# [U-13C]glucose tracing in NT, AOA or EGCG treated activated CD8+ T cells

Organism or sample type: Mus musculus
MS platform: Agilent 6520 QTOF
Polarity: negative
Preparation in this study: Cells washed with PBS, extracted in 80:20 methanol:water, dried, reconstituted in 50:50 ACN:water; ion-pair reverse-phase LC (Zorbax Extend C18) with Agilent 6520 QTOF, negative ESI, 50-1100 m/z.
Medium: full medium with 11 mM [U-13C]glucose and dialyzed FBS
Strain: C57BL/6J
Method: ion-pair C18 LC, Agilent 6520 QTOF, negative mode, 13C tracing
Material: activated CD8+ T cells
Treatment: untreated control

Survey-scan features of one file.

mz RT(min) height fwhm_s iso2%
119.036 6.35 1.8e3 8 -
303.041 6.35 1.3e3 3 -
88.040 6.35 1.3e3 1 -
136.051 6.35 3.4e3 3 -
298.065 6.35 3.2e3 4 -
89.042 6.35 2.4e3 3 -
86.986 6.35 1.9e3 6 -
100.031 6.35 1.4e3 3 -
186.938 6.36 1.9e3 6 -
900.727 6.36 1.5e3 4 -
91.034 6.36 1.2e3 2 -
179.055 6.36 1.2e3 3 -
220.049 6.36 1.3e3 2 -
832.741 6.37 2.3e3 4 -
379.145 6.37 1.9e3 3 -
912.658 6.37 1.2e3 2 -
742.771 6.37 4.1e3 5 -
300.932 6.37 2.9e3 6 -
810.759 6.37 2.7e3 4 -
764.756 6.37 1.6e3 3 -
583.795 6.37 1.4e3 3 -
952.698 6.37 1.3e3 3 -
1032.623 6.37 1.2e3 4 -
748.736 6.37 3.9e3 4 -
617.789 6.37 1.6e3 2 -
546.817 6.37 1.4e3 4 -
906.693 6.37 1.4e3 3 -
651.784 6.37 1.2e3 2 -
890.677 6.38 3.1e3 3 -
884.712 6.38 3.0e3 4 -
725.733 6.38 1.5e3 2 -
584.811 6.38 1.3e3 2 -
214.933 6.38 3.8e3 6 -
442.874 6.38 3.1e3 5 -
852.680 6.38 2.4e3 3 -
874.662 6.38 2.2e3 2 -
964.634 6.38 2.0e3 3 -
688.757 6.38 1.6e3 2 -
580.810 6.38 1.4e3 3 -
722.746 6.38 1.2e3 2 -
868.694 6.39 2.8e3 2 -
649.747 6.39 1.7e3 2 -
754.705 6.39 1.6e3 4 -
646.757 6.39 1.6e3 1 -
643.772 6.39 1.5e3 1 -
260.891 6.39 1.4e3 5 -
726.753 6.39 1.3e3 2 -
340.856 6.39 1.3e3 2 -
572.802 6.39 1.2e3 2 -
986.614 6.39 1.2e3 3 -
504.814 6.39 1.1e3 2 -
612.764 6.39 2.6e3 4 -
806.681 6.39 2.6e3 2 -
575.786 6.39 2.2e3 2 -
462.812 6.39 1.6e3 2 -
683.734 6.39 1.5e3 2 -
717.730 6.39 1.4e3 2 -
590.784 6.39 1.4e3 4 -
604.757 6.39 1.3e3 2 -
494.844 6.39 1.1e3 3 -
664.740 6.39 2.6e3 2 -
288.887 6.39 2.3e3 5 -
496.808 6.39 1.9e3 3 -
593.765 6.39 1.9e3 2 -
541.792 6.39 1.8e3 3 -
578.787 6.39 1.6e3 2 -
773.702 6.39 1.5e3 2 -
638.756 6.39 1.4e3 2 -
822.692 6.40 2.7e3 4 -
567.782 6.40 2.1e3 2 -
451.821 6.40 2.0e3 2 -
440.831 6.40 1.9e3 2 -
568.795 6.40 1.9e3 3 -
713.723 6.40 1.8e3 2 -
533.783 6.40 1.7e3 2 -
720.725 6.40 1.5e3 2 -
530.797 6.40 1.2e3 3 -
724.711 6.40 1.2e3 2 -
380.853 6.40 3.9e3 4 -
926.637 6.40 3.7e3 3 -
571.782 6.40 3.0e3 2 -
511.800 6.40 2.6e3 2 -
582.771 6.40 2.3e3 2 -
702.734 6.40 2.1e3 3 -
1068.585 6.40 1.7e3 2 -
893.658 6.40 1.6e3 2 -
844.672 6.40 1.6e3 2 -
904.654 6.41 4.2e3 3 -
560.789 6.41 3.8e3 2 -
800.708 6.41 3.8e3 4 -
489.818 6.41 3.4e3 2 -
631.762 6.41 3.0e3 2 -
691.741 6.41 2.9e3 3 -
942.650 6.41 2.5e3 4 -
653.743 6.41 1.6e3 2 -
975.621 6.41 1.5e3 2 -
953.641 6.41 1.4e3 1 -
615.825 6.41 1.4e3 3 -
915.648 6.41 1.3e3 2 -
882.670 6.41 4.5e3 2 -
